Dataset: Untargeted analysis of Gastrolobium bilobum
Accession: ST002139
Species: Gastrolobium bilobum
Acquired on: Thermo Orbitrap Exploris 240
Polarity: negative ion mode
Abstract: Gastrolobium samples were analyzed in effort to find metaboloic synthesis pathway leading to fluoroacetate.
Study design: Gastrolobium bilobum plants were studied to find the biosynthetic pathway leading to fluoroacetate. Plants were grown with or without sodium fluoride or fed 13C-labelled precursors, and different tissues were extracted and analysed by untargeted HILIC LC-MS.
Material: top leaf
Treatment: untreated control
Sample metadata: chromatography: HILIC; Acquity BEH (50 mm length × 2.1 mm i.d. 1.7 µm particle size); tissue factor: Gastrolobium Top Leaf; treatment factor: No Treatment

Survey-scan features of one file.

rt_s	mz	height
18	258.9159	1.7e5
18	213.8831	1.1e5
18	194.9243	6.0e4
18	339.8384	1.1e5
18	400.0634	7.5e4
18	100.9335	4.3e5
18	170.8709	6.7e4
18	329.1244	5.8e4
18	172.8679	5.5e4
18	199.9813	1.0e5
18	294.0468	8.8e4
18	275.9061	8.1e4
18	199.8050	6.5e4
18	71.0138	1.7e5
18	180.8996	1.3e5
18	175.9812	9.4e4
18	259.8162	8.1e4
18	280.0311	3.0e5
18	257.8192	2.2e5
18	255.8222	2.1e5
18	233.9365	9.8e4
18	299.9192	9.7e4
18	331.0282	9.1e4
18	253.0119	8.0e4
18	237.0769	6.1e4
18	101.9415	5.5e4
18	171.9470	6.0e4
18	247.9599	5.4e4
18	326.9033	5.4e4
19	349.8672	6.2e4
19	163.8974	5.7e4
19	256.0409	5.6e4
19	394.0562	2.4e5
19	213.8795	9.6e4
19	236.9529	5.8e4
19	445.0537	6.8e4
19	194.9058	1.4e5
19	68.0016	1.0e5
19	188.1009	9.0e4
19	142.9290	7.9e4
19	229.9011	7.7e4
19	287.0226	5.6e4
19	197.9632	1.8e5
19	129.9364	1.6e5
19	338.0732	1.4e5
19	98.9392	6.9e4
19	99.9258	7.8e4
19	173.9262	3.9e5
19	145.9236	1.9e5
19	101.9338	1.7e5
19	134.8947	1.6e5
19	136.8917	7.7e4
19	118.9242	6.2e4
19	390.8703	5.6e4
20	219.0510	6.8e5
20	236.0412	2.6e5
20	209.0222	2.0e5
20	207.0510	1.5e5
20	327.0455	1.3e5
20	211.0193	7.6e4
20	184.0615	2.5e5
20	287.0385	1.3e5
20	115.9207	7.1e4
20	237.0616	2.9e5
20	403.0648	1.4e5
20	305.0490	1.2e5
20	229.0299	6.8e4
20	249.9423	5.9e4
20	350.0518	1.2e5
20	435.0022	5.7e4
20	254.0518	2.5e5
20	227.0329	2.2e5
20	68.9958	1.4e5
20	247.0072	1.1e5
20	131.0714	6.6e4
20	196.0100	6.1e4
20	187.9418	5.5e5
20	325.0485	4.0e5
20	357.0593	1.7e5
20	297.1530	9.5e4
20	273.8912	6.8e4
20	232.9313	5.9e5
20	175.0612	5.7e5
20	229.9372	2.8e5
20	325.1843	1.7e5
20	233.9295	1.5e5
20	208.9858	1.2e5
20	199.9782	6.3e4
21	326.1094	5.1e5
21	309.1193	3.4e5
21	311.1687	2.1e5
21	117.0557	1.8e5
21	181.0142	1.7e5
21	388.9969	1.0e5
21	164.0353	9.7e4
21	373.0331	9.4e4
21	75.0087	8.3e4
21	361.0887	6.8e4
21	188.9419	6.5e4
21	299.0902	1.5e5
21	377.1067	1.1e5
21	511.0923	8.0e4
21	333.0829	6.3e4
21	93.0079	4.2e5
21	340.1184	2.5e5
21	389.1243	2.0e5
21	174.0853	6.9e4
21	339.2000	5.9e4
21	244.0440	5.7e4
21	228.9941	4.3e5
21	137.0357	2.4e5
21	258.9915	9.4e4
21	449.1452	7.1e4
21	448.0968	2.0e5
21	101.0244	1.2e5
21	241.9888	1.0e5
21	452.1201	7.1e4
21	246.0999	5.9e4
21	433.1911	5.9e4
21	145.0506	4.3e5
21	97.0659	1.9e5
21	308.0923	1.7e5
21	314.0130	1.7e5
21	242.0285	8.6e4
22	510.0889	2.8e5
22	319.0283	1.5e5
22	336.9990	5.8e4
22	469.1104	5.3e4
22	268.0311	2.3e5
22	362.0730	1.2e5
22	241.0120	1.0e5
22	405.1687	5.5e4
22	71.0138	3.4e5
22	432.1874	2.3e5
22	415.1974	1.7e5
22	143.0350	1.1e5
22	201.0769	6.8e4
22	102.9488	8.9e4
22	169.0506	6.0e4
22	129.9758	1.0e5
22	99.0451	7.2e4
23	71.0138	4.4e5
23	82.9541	2.1e5
23	217.0652	9.6e4
23	230.0282	7.4e4
23	424.1363	6.5e4
23	166.0509	6.5e5
23	320.0736	2.0e5
23	431.1923	1.6e5
23	407.1840	1.2e5
23	136.8630	1.1e5
23	311.0197	1.0e5
23	293.0547	8.9e4
23	303.0835	8.6e4
23	143.8653	5.5e4
23	244.9757	5.4e4
23	417.2131	5.1e5
23	183.0066	2.0e5
23	129.0193	1.7e5
23	147.0299	1.3e5
23	283.0823	8.4e4
23	293.0879	5.7e4
23	193.0353	5.1e5
23	261.0228	3.3e5
23	319.0587	3.2e5
23	485.2006	1.0e5
23	167.9317	9.1e4
23	101.0608	9.0e4
23	84.9512	7.7e4
23	257.0781	7.3e4
23	66.0098	7.1e4
23	185.0036	6.5e4
23	167.8368	5.9e4
23	524.2036	5.3e4
23	397.0753	2.6e5
23	448.1826	2.2e5
23	167.0544	7.8e4
23	68.0016	7.6e4
23	100.9336	5.6e5
23	171.0664	6.9e4
24	210.0255	3.4e5
24	319.1664	2.2e5
24	215.0925	1.5e5
24	185.8656	1.5e5
24	211.0613	5.5e4
24	187.0611	1.4e5
24	141.8682	9.4e4
24	169.8341	7.3e4
24	277.0594	6.6e4
24	275.9060	6.3e4
24	290.0881	5.4e4
24	420.1513	1.7e5
24	196.8531	7.7e4
24	257.8192	4.6e5
24	255.8222	4.3e5
24	207.9186	3.2e5
24	186.8976	2.7e5
24	168.8871	2.0e5
24	213.8835	1.9e5
24	259.8160	1.8e5
